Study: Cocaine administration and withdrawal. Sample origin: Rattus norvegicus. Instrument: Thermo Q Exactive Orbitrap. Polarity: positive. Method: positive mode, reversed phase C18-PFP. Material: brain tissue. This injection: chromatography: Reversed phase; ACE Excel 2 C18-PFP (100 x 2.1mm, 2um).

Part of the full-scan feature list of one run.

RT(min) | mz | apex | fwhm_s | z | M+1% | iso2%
3.48 | 436.8 | 5.1e4 | 2 | - | - | -
3.48 | 415.1 | 4.8e4 | 3 | - | - | -
3.48 | 580.0 | 4.8e4 | 2 | - | - | -
3.48 | 602.0 | 4.7e4 | 2 | - | - | -
3.48 | 771.2 | 4.2e4 | 2 | - | - | -
3.48 | 219.1 | 4.1e4 | 7 | - | - | -
3.48 | 295.2 | 3.6e4 | 2 | - | - | -
3.48 | 99.2 | 3.6e4 | 13 | - | - | -
3.48 | 417.1 | 3.5e4 | 4 | - | - | -
3.48 | 179.4 | 1.5e5 | 3 | - | - | -
3.48 | 238.1 | 1.1e5 | 2 | - | - | -
3.48 | 255.1 | 1.1e5 | 2 | 1 | 28 | -
3.48 | 202.1 | 8.6e4 | 4 | - | - | -
3.48 | 382.2 | 8.5e4 | 2 | - | - | -
3.48 | 152.2 | 7.9e4 | 7 | - | - | -
3.48 | 423.2 | 7.8e4 | 2 | - | - | -
3.48 | 632.3 | 7.6e4 | 2 | - | - | -
3.48 | 331.0 | 6.0e4 | 2 | - | - | -
3.48 | 427.2 | 4.9e4 | 4 | - | - | -
3.48 | 672.8 | 4.7e4 | 1 | - | - | -
3.48 | 775.7 | 4.7e4 | 3 | - | - | -
3.48 | 750.3 | 4.2e4 | 2 | - | - | -
3.48 | 931.8 | 4.0e4 | 3 | - | - | -
3.48 | 578.2 | 4.0e4 | 2 | - | - | -
3.48 | 434.6 | 3.7e4 | 2 | - | - | -
3.48 | 215.1 | 3.6e4 | 4 | - | - | -
3.48 | 784.6 | 3.4e4 | 4 | - | - | -
3.48 | 318.2 | 3.2e4 | 5 | - | - | -
3.48 | 564.0 | 3.2e4 | 3 | - | - | -
3.49 | 250.1 | 1.1e5 | 2 | - | - | -
3.49 | 376.4 | 9.7e4 | 3 | - | - | -
3.49 | 883.8 | 9.2e4 | 4 | - | - | -
3.49 | 785.1 | 7.5e4 | 2 | - | - | -
3.49 | 448.0 | 5.7e4 | 3 | - | - | -
3.49 | 593.0 | 5.4e4 | 2 | - | - | -
3.49 | 745.3 | 4.3e4 | 2 | - | - | -
3.49 | 960.0 | 3.8e4 | 4 | - | - | -
3.49 | 740.0 | 3.7e4 | 2 | - | - | -
3.49 | 919.7 | 3.3e4 | 5 | - | - | -
3.49 | 924.5 | 3.3e4 | 4 | - | - | -
3.49 | 422.3 | 3.2e4 | 4 | - | - | -
3.49 | 669.2 | 3.2e4 | 3 | - | - | -
3.49 | 882.5 | 6.6e4 | 3 | - | - | -
3.49 | 785.6 | 5.0e4 | 3 | 1 | 41 | -
3.49 | 881.8 | 3.8e4 | 2 | - | - | -
3.49 | 329.8 | 3.5e4 | 3 | - | - | -
3.49 | 903.4 | 3.5e4 | 9 | - | - | -
3.50 | 214.0 | 6.7e4 | 3 | - | - | -
3.51 | 260.1 | 8.0e4 | 3 | - | - | -
3.51 | 921.6 | 6.7e4 | 2 | 1 | 33 | -
3.51 | 117.2 | 4.0e4 | 6 | - | - | -
3.51 | 691.0 | 3.4e4 | 3 | - | - | -
3.51 | 350.3 | 3.2e4 | 2 | - | - | -
3.51 | 218.0 | 1.0e5 | 4 | - | - | -
3.51 | 920.7 | 6.5e4 | 3 | - | - | -
3.52 | 859.5 | 5.5e4 | 2 | 1 | 72 | -
3.53 | 348.7 | 5.9e4 | 2 | 1 | 37 | -
3.53 | 685.8 | 4.5e4 | 2 | - | - | -
3.53 | 340.3 | 3.7e4 | 2 | - | - | -
3.53 | 630.9 | 1.3e5 | 3 | - | - | -
3.53 | 696.3 | 6.7e4 | 2 | 1 | 60 | 26
3.53 | 686.4 | 3.9e4 | 3 | - | - | -
3.53 | 89.3 | 3.8e4 | 2 | - | - | -
3.54 | 631.4 | 1.3e5 | 3 | 1 | 14 | -
3.54 | 973.1 | 3.6e4 | 4 | 1 | 58 | -
3.54 | 946.4 | 3.2e4 | 4 | - | - | -
3.54 | 945.6 | 3.1e4 | 3 | - | - | -
3.55 | 389.3 | 1.5e5 | 2 | - | - | -
3.55 | 96.1 | 1.5e5 | 6 | - | - | -
3.55 | 390.3 | 9.5e4 | 2 | 1 | 36 | 21
3.55 | 329.4 | 5.2e4 | 3 | - | - | -
3.55 | 416.4 | 5.1e4 | 3 | 1 | 35 | -
3.55 | 970.8 | 4.7e4 | 2 | 1 | 58 | -
3.55 | 399.4 | 4.7e4 | 2 | - | - | -
3.55 | 261.2 | 4.2e4 | 3 | - | - | -
3.55 | 776.4 | 3.8e4 | 3 | - | - | -
3.55 | 208.1 | 5.6e4 | 2 | - | - | -
3.55 | 824.7 | 5.4e4 | 2 | - | - | -
3.56 | 103.2 | 6.8e4 | 123 | - | - | -
3.56 | 933.7 | 5.4e4 | 3 | - | - | -
3.56 | 378.1 | 4.1e4 | 3 | - | - | -
3.56 | 621.2 | 3.8e4 | 4 | 1 | 52 | -
3.56 | 811.5 | 3.3e4 | 4 | - | - | -
3.56 | 747.2 | 3.2e4 | 2 | 1 | 63 | -
3.57 | 747.9 | 3.8e4 | 2 | - | - | -
3.57 | 305.3 | 3.6e4 | 3 | - | - | -
3.57 | 347.3 | 3.2e4 | 3 | - | - | -
3.57 | 204.2 | 1.4e5 | 2 | - | - | -
3.57 | 306.2 | 1.0e5 | 2 | 1 | 24 | -
3.57 | 343.2 | 8.7e4 | 2 | - | - | -
3.57 | 870.5 | 6.0e4 | 3 | - | - | -
3.57 | 811.1 | 3.8e4 | 2 | - | - | -
3.57 | 346.3 | 3.4e4 | 2 | - | - | -
3.57 | 687.5 | 3.3e4 | 5 | - | - | -
3.58 | 372.2 | 5.3e4 | 2 | - | - | -
3.58 | 304.2 | 4.3e4 | 4 | - | - | -
3.58 | 344.2 | 4.1e4 | 2 | - | - | -
3.58 | 127.2 | 4.1e4 | 97 | - | - | -
3.58 | 806.4 | 3.1e4 | 3 | - | - | -
3.59 | 759.3 | 6.0e4 | 2 | - | - | -
3.59 | 615.8 | 4.1e4 | 2 | - | - | -
3.59 | 290.2 | 3.6e4 | 3 | - | - | -
3.59 | 807.2 | 1.2e5 | 2 | - | - | -
3.59 | 370.8 | 1.0e5 | 2 | - | - | -
3.59 | 740.4 | 7.1e4 | 2 | 1 | 46 | 22
3.59 | 759.9 | 6.3e4 | 3 | 1 | 24 | -
3.59 | 362.2 | 5.1e4 | 3 | - | - | -
3.59 | 952.9 | 3.5e4 | 2 | 1 | 85 | -
3.59 | 769.2 | 3.3e4 | 5 | 1 | 67 | -
3.60 | 852.7 | 1.1e5 | 2 | - | - | -
3.60 | 688.4 | 6.7e4 | 3 | 1 | 45 | -
3.60 | 144.3 | 3.6e4 | 29 | - | - | -
3.60 | 819.0 | 3.4e4 | 4 | 1 | 49 | -
3.61 | 377.2 | 5.8e4 | 2 | - | - | -
3.61 | 923.7 | 4.5e4 | 2 | - | - | -
3.61 | 760.4 | 4.5e4 | 3 | 1 | 34 | -
3.61 | 831.9 | 4.0e4 | 3 | 1 | 60 | -
3.61 | 847.0 | 3.9e4 | 4 | 1 | 84 | -
3.61 | 906.8 | 3.8e4 | 3 | - | - | -
3.61 | 421.3 | 3.5e4 | 3 | - | - | -
3.61 | 438.3 | 3.5e4 | 2 | - | - | -
3.61 | 854.6 | 3.3e4 | 4 | - | - | -
3.61 | 690.4 | 3.1e4 | 5 | - | - | -
3.62 | 828.7 | 1.2e5 | 2 | - | - | -
3.62 | 688.7 | 8.6e4 | 2 | 1 | 35 | -
3.62 | 162.1 | 6.4e4 | 18 | - | - | -
3.62 | 928.0 | 5.0e4 | 2 | - | - | -
3.62 | 916.8 | 4.0e4 | 4 | 1 | 52 | -
3.62 | 933.1 | 3.4e4 | 2 | - | - | -
3.62 | 913.9 | 1.2e5 | 3 | 1 | 45 | -
3.62 | 745.7 | 9.5e4 | 4 | 1 | 49 | -
3.62 | 813.3 | 9.4e4 | 2 | 1 | 31 | -
3.62 | 824.3 | 7.4e4 | 2 | - | - | -
3.62 | 891.7 | 6.7e4 | 3 | 1 | 81 | -
3.62 | 677.4 | 5.3e4 | 4 | - | - | -
3.62 | 923.0 | 3.8e4 | 3 | - | - | -
3.62 | 935.7 | 3.3e4 | 2 | - | - | -
3.62 | 868.6 | 3.3e4 | 4 | - | - | -
3.63 | 921.3 | 1.3e5 | 3 | - | - | -
3.63 | 951.6 | 7.7e4 | 2 | 1 | 42 | -
3.63 | 861.1 | 6.3e4 | 2 | 1 | 30 | -
3.63 | 989.7 | 3.2e4 | 2 | - | - | -
3.64 | 273.2 | 3.8e4 | 4 | - | - | -
3.64 | 817.7 | 9.0e4 | 3 | 1 | 51 | -
3.64 | 394.2 | 5.1e4 | 2 | 1 | 41 | -
3.64 | 212.2 | 3.8e4 | 13 | - | - | -
3.64 | 235.2 | 3.7e4 | 3 | - | - | -
3.65 | 345.3 | 4.7e4 | 2 | - | - | -
3.66 | 352.3 | 7.4e4 | 2 | 1 | 25 | -
3.66 | 460.4 | 6.5e4 | 2 | 1 | 36 | -
3.66 | 784.3 | 5.8e4 | 2 | 1 | 49 | -
3.66 | 384.3 | 4.1e4 | 2 | - | - | -
3.66 | 179.2 | 3.6e4 | 3 | - | - | -
3.66 | 736.8 | 3.4e4 | 3 | - | - | -
3.66 | 669.2 | 3.2e4 | 3 | - | - | -
3.66 | 938.6 | 5.2e4 | 2 | - | - | -
3.66 | 704.3 | 3.7e4 | 3 | - | - | -
3.66 | 730.4 | 3.5e4 | 5 | - | - | -
3.67 | 835.1 | 4.3e4 | 5 | - | - | -
3.67 | 952.8 | 3.9e4 | 4 | - | - | -
3.67 | 895.9 | 3.6e4 | 5 | - | - | -
3.68 | 834.6 | 6.1e4 | 3 | - | - | -
3.68 | 939.4 | 5.1e4 | 2 | 1 | 75 | -
3.68 | 121.2 | 4.2e4 | 8 | - | - | -
3.68 | 938.2 | 3.9e4 | 2 | - | - | -
3.68 | 895.4 | 3.7e4 | 13 | - | - | -
3.68 | 540.5 | 5.5e4 | 4 | - | - | -
3.70 | 819.8 | 7.2e4 | 2 | - | - | -
3.70 | 909.6 | 4.3e4 | 2 | - | - | -
3.70 | 391.4 | 4.2e4 | 2 | - | - | -
3.70 | 399.1 | 3.9e4 | 2 | - | - | -
3.70 | 168.1 | 1.2e5 | 2 | - | - | -
3.70 | 416.0 | 1.2e5 | 2 | 1 | 37 | 16
3.70 | 183.0 | 1.2e5 | 3 | - | - | -
3.70 | 298.2 | 9.7e4 | 2 | - | - | -
3.70 | 909.3 | 7.1e4 | 4 | 1 | 58 | -
3.70 | 407.1 | 6.8e4 | 3 | - | - | -
3.70 | 430.9 | 5.5e4 | 2 | - | - | -
3.70 | 409.0 | 4.9e4 | 2 | 1 | 44 | -
3.70 | 562.5 | 4.9e4 | 1 | - | - | -
3.70 | 414.9 | 4.6e4 | 3 | - | - | -
3.70 | 312.0 | 4.4e4 | 2 | - | - | -
3.70 | 555.8 | 4.3e4 | 1 | - | - | -
3.70 | 476.4 | 4.2e4 | 2 | - | - | -
3.70 | 408.1 | 4.1e4 | 2 | - | - | -
3.70 | 432.0 | 4.0e4 | 2 | - | - | -
3.70 | 474.0 | 3.8e4 | 3 | - | - | -
3.70 | 373.2 | 3.5e4 | 3 | - | - | -
3.70 | 330.0 | 3.3e4 | 10 | - | - | -
3.70 | 475.5 | 3.3e4 | 2 | - | - | -
3.71 | 166.2 | 1.4e5 | 5 | - | - | -
3.71 | 359.2 | 9.2e4 | 2 | - | - | -
3.71 | 430.0 | 7.6e4 | 4 | - | - | -
3.71 | 360.2 | 7.6e4 | 3 | - | - | -
3.71 | 787.5 | 6.8e4 | 2 | 1 | 24 | -
3.71 | 406.3 | 6.5e4 | 2 | - | - | -
3.71 | 828.5 | 6.3e4 | 2 | 1 | 61 | -
3.71 | 312.8 | 6.2e4 | 2 | - | - | -
3.71 | 89.3 | 4.7e4 | 17 | - | - | -
3.71 | 297.4 | 4.6e4 | 2 | - | - | -
